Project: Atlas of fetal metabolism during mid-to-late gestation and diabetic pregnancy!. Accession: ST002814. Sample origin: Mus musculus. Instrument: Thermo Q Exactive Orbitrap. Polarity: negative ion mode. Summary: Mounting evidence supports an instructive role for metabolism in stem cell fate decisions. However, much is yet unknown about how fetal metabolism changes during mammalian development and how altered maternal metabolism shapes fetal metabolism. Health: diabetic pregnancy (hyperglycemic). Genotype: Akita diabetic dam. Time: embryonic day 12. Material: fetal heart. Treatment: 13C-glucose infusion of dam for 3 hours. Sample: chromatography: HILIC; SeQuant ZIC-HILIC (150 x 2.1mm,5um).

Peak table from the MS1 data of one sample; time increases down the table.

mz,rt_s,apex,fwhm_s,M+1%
267.071,479,9.2e4,40,-
96.957,479,7.3e4,18,-
174.054,479,7.1e4,16,-
244.015,479,6.7e4,19,-
441.102,479,5.2e4,16,-
147.069,479,5.2e4,16,-
174.022,479,4.9e4,19,-
148.072,479,4.8e4,16,-
147.059,479,4.7e4,21,-
213.015,479,4.6e4,28,-
132.016,479,4.3e4,16,-
244.102,479,4.1e4,22,-
147.034,479,3.8e4,56,-
499.148,479,3.7e4,18,-
500.151,479,3.1e4,15,-
343.125,479,2.8e4,13,-
337.126,479,2.7e4,16,-
156.028,482,1.8e5,25,-
174.066,482,1.0e5,19,-
351.092,482,7.3e4,25,-
217.081,482,6.1e4,46,-
133.025,482,5.9e4,12,-
343.089,482,5.4e4,16,-
645.212,482,5.2e4,16,-
132.037,482,5.0e4,25,-
242.078,482,4.7e4,25,-
174.007,482,4.7e4,13,-
184.951,482,4.5e4,56,-
266.040,482,4.1e4,19,-
281.247,482,2.8e4,90,-
334.124,485,2.2e5,19,14
301.064,485,1.6e5,16,-
182.936,485,1.2e5,235,-
178.053,485,1.2e5,22,-
175.036,485,1.1e5,22,-
302.067,485,9.6e4,16,-
116.005,485,9.2e4,25,-
89.042,485,7.9e4,22,-
303.071,485,7.3e4,16,-
462.147,485,4.8e4,16,-
382.098,485,4.7e4,16,-
278.050,485,3.6e4,50,-
427.086,485,3.4e4,13,-
90.045,485,3.0e4,16,-
117.009,485,2.9e4,19,-
132.023,488,1.4e5,13,-
131.081,488,9.7e4,22,-
321.086,488,7.5e4,22,-
243.097,488,7.3e4,22,-
133.026,488,6.6e4,22,-
357.105,488,6.1e4,16,-
132.008,488,5.6e4,25,-
174.010,488,5.3e4,31,-
132.035,488,5.2e4,16,-
209.008,488,3.6e4,38,-
132.020,488,3.5e4,19,-
142.049,488,3.4e4,175,-
287.048,492,2.5e5,16,-
300.047,492,1.5e5,22,19
159.028,492,1.4e5,29,-
384.076,492,1.2e5,19,26
131.988,492,8.4e4,28,-
343.116,492,7.4e4,19,35
329.059,492,7.2e4,13,-
337.076,492,6.8e4,19,-
374.084,492,6.5e4,22,-
191.008,492,5.6e4,19,-
283.097,492,4.1e4,29,-
397.128,492,3.8e4,26,-
211.000,492,2.1e4,25,-
215.031,492,2.1e4,13,-
155.106,492,1.8e4,54,-
366.066,495,2.1e5,19,20
304.043,495,2.0e5,16,33
154.010,495,1.7e5,19,-
83.012,495,7.2e4,38,-
308.097,495,6.4e4,19,-
620.135,495,6.2e4,16,-
306.049,495,6.1e4,16,-
326.024,495,6.0e4,13,-
191.027,495,5.7e4,32,-
149.032,495,5.3e4,35,-
364.048,495,5.2e4,16,-
155.014,495,4.7e4,19,-
346.037,495,4.5e4,16,-
392.095,495,4.5e4,22,-
208.045,495,4.4e4,35,-
162.039,495,3.4e4,50,-
426.160,495,3.1e4,16,-
156.017,495,2.8e4,13,-
129.022,495,2.5e4,25,-
209.038,495,2.2e4,13,-
278.527,495,2.0e4,13,-
85.028,498,2.0e5,42,-
274.103,498,1.6e5,22,15
304.059,498,1.2e5,25,-
186.039,498,8.3e4,22,-
428.024,498,8.2e4,22,-
190.013,498,6.0e4,32,-
355.050,498,5.5e4,25,-
